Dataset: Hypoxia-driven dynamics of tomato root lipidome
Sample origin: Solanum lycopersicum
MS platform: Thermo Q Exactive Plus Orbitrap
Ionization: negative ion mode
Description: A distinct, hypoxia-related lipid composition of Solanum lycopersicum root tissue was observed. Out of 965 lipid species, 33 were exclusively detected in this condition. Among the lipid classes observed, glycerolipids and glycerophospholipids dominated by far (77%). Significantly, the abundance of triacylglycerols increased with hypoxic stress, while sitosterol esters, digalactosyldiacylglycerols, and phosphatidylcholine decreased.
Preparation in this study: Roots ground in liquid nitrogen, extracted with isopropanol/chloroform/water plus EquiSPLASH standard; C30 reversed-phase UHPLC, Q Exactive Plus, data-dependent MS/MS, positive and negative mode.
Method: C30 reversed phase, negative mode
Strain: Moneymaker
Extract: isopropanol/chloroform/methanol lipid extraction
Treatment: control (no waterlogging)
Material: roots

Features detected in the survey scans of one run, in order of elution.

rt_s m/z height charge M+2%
1554 271.016 1.3e6 1 -
1554 197.962 1.2e6 1 -
1565 113.987 6.2e5 - -
1566 134.893 7.3e5 - -
1575 669.619 9.0e5 1 13
1578 113.987 6.7e5 - -
1592 271.016 1.5e6 1 1
1592 197.962 1.3e6 1 -
1592 132.922 1.2e6 - -
1594 248.960 4.9e6 1 -
1594 222.878 7.2e5 - -
1598 941.744 8.4e5 1 21
1602 113.987 6.9e5 - -
1607 132.922 1.1e6 - -
1608 197.962 1.1e6 - -
1610 100.932 6.6e5 - -
1616 100.932 6.9e5 - -
1616 134.893 6.1e5 - -
1618 100.932 7.0e5 - -
1618 113.987 6.9e5 - -
1619 697.650 1.6e6 1 15
1628 943.760 5.4e5 1 18
1630 132.922 1.1e6 - -
1630 113.987 6.5e5 - -
1632 100.932 6.8e5 - -
1642 969.776 7.9e5 1 22
1642 113.987 5.8e5 - -
1647 113.987 6.4e5 - -
1652 113.987 6.7e5 - -
1656 725.681 8.2e5 1 17
1665 113.987 6.4e5 - -
1668 113.987 5.8e5 - -
1674 132.922 1.3e6 - -
1677 100.932 7.4e5 - -
1677 113.987 6.4e5 - -
1694 197.962 2.4e6 1 -
1694 294.950 8.3e5 1 -
1694 180.972 7.3e5 1 -
1694 222.878 7.3e5 - -
1707 100.932 6.3e5 - -
1717 113.987 6.8e5 - -
1718 271.016 2.7e6 1 -
1721 212.910 2.5e6 - -
1723 248.960 8.8e6 - -
1737 100.932 5.7e5 - -
1749 226.978 6.2e6 1 -
1751 113.987 6.2e5 - -
1780 134.893 6.9e5 - -
1784 113.987 6.4e5 - -
1790 290.865 6.6e5 - -
1790 113.987 5.7e5 - -
1797 113.987 5.7e5 - -
1812 113.987 6.3e5 - -
1815 206.850 6.8e5 - -
1817 209.849 7.1e5 - -
1822 212.849 1.0e6 - -
1822 210.848 7.2e5 - -
1822 208.848 5.6e5 - -
1830 197.807 1.8e6 - -
1833 195.810 1.5e6 - -
1834 199.804 8.6e5 - -
1838 113.987 6.4e5 - -
1846 100.932 6.5e5 - -
1846 113.987 6.4e5 - -
1862 113.987 6.5e5 - -
1868 113.987 6.3e5 - -
1881 100.932 7.0e5 - -
1889 113.987 6.9e5 - -
1896 113.987 6.8e5 - -
1897 100.932 7.7e5 - -
1915 113.987 7.2e5 - -
1922 113.987 6.8e5 - -
1926 100.932 8.3e5 - -
1940 113.987 7.1e5 - -
1943 100.932 7.6e5 - -
1950 132.922 1.2e6 - -
1962 113.987 7.2e5 - -
1969 100.932 6.5e5 - -
1974 100.932 7.2e5 - -
1978 100.932 7.5e5 - -
1986 113.987 7.1e5 - -
1994 113.987 7.2e5 - -
1998 113.987 6.8e5 - -
2006 113.987 7.5e5 - -
2012 113.987 7.4e5 - -
2016 132.922 1.0e6 - -
2024 113.987 7.5e5 - -
2030 132.922 9.9e5 - -
2034 100.932 5.9e5 - -
2039 113.987 7.5e5 - -
2047 113.987 7.5e5 - -
2048 100.932 6.3e5 - -
2056 100.932 6.1e5 - -
2063 100.932 6.0e5 - -
2068 113.987 7.6e5 - -
2075 100.932 6.1e5 - -
2078 113.987 7.2e5 - -
2082 113.987 7.5e5 - -
2089 100.932 6.3e5 - -
2098 100.932 6.0e5 - -
